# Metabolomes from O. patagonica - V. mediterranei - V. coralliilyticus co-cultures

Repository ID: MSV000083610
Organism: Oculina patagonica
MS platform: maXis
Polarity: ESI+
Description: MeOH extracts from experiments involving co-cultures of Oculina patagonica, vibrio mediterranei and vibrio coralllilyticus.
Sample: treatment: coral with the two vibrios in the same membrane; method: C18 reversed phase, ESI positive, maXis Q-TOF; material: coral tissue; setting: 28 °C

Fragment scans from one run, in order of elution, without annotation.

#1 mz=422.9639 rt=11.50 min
#m/e, relative abundance [%]
135.9705, 78.2
151.9870, 72.7
198.9971, 50.8
203.0474, 46.9
218.9180, 53.2
251.0608, 51.6
254.9865, 63.3
317.1175, 61.8
333.0411, 47.7
354.9883, 100.0
363.1426, 28.9
381.1862, 27.4
397.9636, 64.1
421.1602, 48.4
421.2054, 50.0

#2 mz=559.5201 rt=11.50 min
#m/e, relative abundance [%]
140.0703, 25.8
170.9632, 10.7
176.0659, 10.1
217.1064, 11.6
232.1024, 22.3
239.0303, 10.5
247.0564, 12.2
286.9824, 10.7
288.9728, 18.6
358.9527, 12.6
421.1760, 12.6
422.0933, 16.1
423.0293, 10.7
423.1790, 10.1
423.2160, 33.9
515.3311, 13.4
519.1683, 17.6
559.5184, 100.0

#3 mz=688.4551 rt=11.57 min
#m/e, relative abundance [%]
239.1319, 9.7
243.9408, 10.1
252.9684, 11.7
261.1246, 9.7
282.9443, 14.2
283.0221, 9.3
388.9292, 10.4
403.2734, 12.1
406.2028, 100.0
407.2025, 25.1
478.1208, 10.1
481.3777, 8.8
504.1113, 12.8
577.0209, 11.1
623.0159, 12.1
624.2674, 9.3
686.4520, 17.7
688.4584, 11.8

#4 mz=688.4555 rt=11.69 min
#m/e, relative abundance [%]
131.0848, 20.4
134.0325, 22.7
156.9836, 12.8
176.0658, 13.4
253.0221, 13.0
398.9636, 16.6
406.1988, 100.0
407.2083, 27.1
432.9995, 18.8
455.2499, 14.4
548.9814, 14.6
626.3882, 15.6
626.4460, 14.8
630.4761, 17.2
644.4317, 15.6
645.4124, 16.0
686.4499, 16.2
686.8024, 16.8

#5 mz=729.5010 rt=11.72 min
#m/e, relative abundance [%]
241.0738, 11.8
245.0126, 11.8
271.8993, 10.6
323.9898, 12.3
393.2368, 100.0
406.1962, 13.5
434.2434, 11.8
476.9995, 12.0
648.4417, 11.1
661.0607, 12.7
661.5276, 49.3
662.4654, 19.5
662.5169, 49.9
663.5734, 13.6
685.4172, 13.8
727.4834, 23.7
727.5333, 13.8
727.5863, 16.8

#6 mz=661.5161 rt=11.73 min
#m/e, relative abundance [%]
144.9831, 5.1
151.0780, 4.8
158.9679, 7.7
237.1138, 6.4
254.9811, 8.5
274.1115, 4.9
310.9924, 5.5
315.2035, 5.1
393.1946, 4.9
393.2346, 100.0
394.2389, 32.9
395.2496, 10.9
406.1978, 4.8
518.5031, 5.2
525.2079, 6.5
578.8780, 5.5
658.3202, 4.9
661.5220, 20.7

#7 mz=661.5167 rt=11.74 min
#m/e, relative abundance [%]
136.0657, 5.3
164.9301, 4.7
183.9618, 4.3
233.0916, 4.6
268.9697, 5.3
303.0491, 4.2
307.1296, 4.9
324.2931, 5.3
376.0198, 5.9
393.0479, 4.4
393.1888, 7.1
393.2369, 100.0
394.2433, 7.7
395.2505, 11.8
406.2011, 10.1
409.2250, 5.7
525.2007, 4.6

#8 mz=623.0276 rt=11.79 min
#m/e, relative abundance [%]
115.9618, 17.1
188.9566, 16.8
216.9770, 19.2
219.8600, 17.0
310.9662, 16.8
351.9642, 16.6
393.9743, 38.3
395.9719, 18.5
402.3413, 17.3
413.9970, 17.3
415.9913, 23.4
476.0012, 32.2
477.9889, 43.6
540.0032, 84.4
558.0156, 45.5
620.3919, 20.8
621.3951, 20.0
623.0241, 100.0

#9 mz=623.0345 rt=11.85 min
#m/e, relative abundance [%]
115.0803, 14.7
133.0365, 11.4
148.0118, 12.0
158.9644, 13.8
174.1514, 10.5
232.9856, 11.2
280.9969, 12.1
351.9410, 10.8
351.9629, 11.3
393.9701, 21.4
395.1757, 10.5
413.9754, 10.6
475.9904, 16.7
478.9817, 11.3
540.0034, 100.0
558.0210, 18.1
621.3952, 16.7
623.0433, 72.8

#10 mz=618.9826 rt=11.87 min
#m/e, relative abundance [%]
217.1028, 51.0
252.8774, 47.1
263.0071, 54.2
273.9600, 45.2
277.9174, 53.5
320.8819, 46.5
361.1569, 59.2
382.2820, 42.7
397.2648, 44.6
402.9723, 45.2
415.9875, 43.9
419.9845, 52.2
455.9991, 61.1
476.0153, 46.5
539.9925, 89.8
550.9474, 44.6
617.3926, 82.2
617.4697, 100.0

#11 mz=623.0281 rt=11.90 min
#m/e, relative abundance [%]
177.0466, 19.0
183.9574, 14.9
269.9354, 16.3
287.9441, 18.4
310.9918, 14.5
311.9642, 14.7
353.0391, 15.7
366.2927, 16.7
393.9726, 20.0
455.9875, 42.2
475.9849, 40.4
477.9890, 26.7
540.0065, 60.2
541.0043, 27.3
620.3619, 15.1
620.5129, 14.9
621.3872, 18.2
623.0263, 100.0

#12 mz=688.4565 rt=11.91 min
#m/e, relative abundance [%]
144.1022, 13.9
170.9640, 10.9
274.9556, 9.0
279.0034, 12.4
311.0010, 9.4
311.0274, 11.6
327.2220, 10.2
331.0466, 10.1
375.2218, 11.2
406.2007, 100.0
408.1086, 9.0
414.2295, 10.4
446.1889, 15.6
528.9555, 9.2
639.2476, 8.9
642.4075, 9.2
644.3900, 14.1
685.4561, 15.2
